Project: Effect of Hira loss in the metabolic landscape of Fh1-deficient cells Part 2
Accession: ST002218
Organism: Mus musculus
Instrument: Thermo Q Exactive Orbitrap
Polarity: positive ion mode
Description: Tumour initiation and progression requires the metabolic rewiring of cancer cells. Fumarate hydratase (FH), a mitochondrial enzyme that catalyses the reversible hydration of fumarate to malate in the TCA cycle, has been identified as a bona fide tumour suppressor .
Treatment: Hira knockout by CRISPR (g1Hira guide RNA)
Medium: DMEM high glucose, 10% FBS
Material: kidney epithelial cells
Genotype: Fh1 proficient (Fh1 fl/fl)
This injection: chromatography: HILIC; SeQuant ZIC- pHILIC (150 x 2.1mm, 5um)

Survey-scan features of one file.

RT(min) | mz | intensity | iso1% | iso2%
12.31 | 324.059 | 3.4e5 | - | -
12.31 | 638.927 | 2.1e5 | - | -
12.31 | 97.028 | 1.1e5 | - | -
12.33 | 160.043 | 1.2e5 | - | -
12.35 | 618.699 | 1.5e5 | - | -
12.35 | 531.864 | 1.1e5 | - | -
12.38 | 720.222 | 1.4e5 | - | -
12.40 | 430.862 | 1.8e5 | - | -
12.40 | 187.071 | 1.4e5 | - | -
12.40 | 414.897 | 9.9e4 | - | -
12.42 | 705.939 | 1.1e6 | 11 | -
12.42 | 212.091 | 8.9e5 | - | -
12.42 | 706.511 | 6.2e5 | - | -
12.42 | 227.064 | 1.5e5 | - | -
12.42 | 630.320 | 1.1e5 | - | -
12.44 | 618.574 | 3.4e5 | - | -
12.44 | 276.155 | 2.3e5 | - | -
12.44 | 823.427 | 2.2e5 | 134 | -
12.44 | 109.028 | 1.8e5 | - | -
12.44 | 620.072 | 1.1e5 | - | -
12.46 | 618.449 | 6.1e5 | - | -
12.46 | 142.948 | 4.3e5 | - | -
12.46 | 706.655 | 3.9e5 | - | -
12.46 | 460.824 | 2.8e5 | - | -
12.46 | 358.876 | 2.1e5 | - | -
12.46 | 263.053 | 1.8e5 | - | -
12.46 | 139.098 | 1.5e5 | - | -
12.46 | 824.263 | 1.2e5 | - | -
12.46 | 814.144 | 1.1e5 | - | -
12.46 | 746.300 | 1.0e5 | - | -
12.48 | 706.369 | 9.6e5 | - | -
12.48 | 549.622 | 1.9e5 | - | -
12.48 | 612.320 | 1.2e5 | - | -
12.48 | 528.838 | 1.1e5 | - | -
12.50 | 438.842 | 9.8e5 | - | -
12.50 | 617.697 | 8.5e5 | - | -
12.50 | 549.510 | 1.7e5 | - | -
12.50 | 240.925 | 1.6e5 | - | -
12.50 | 224.128 | 1.3e5 | - | -
12.50 | 436.866 | 1.3e5 | - | -
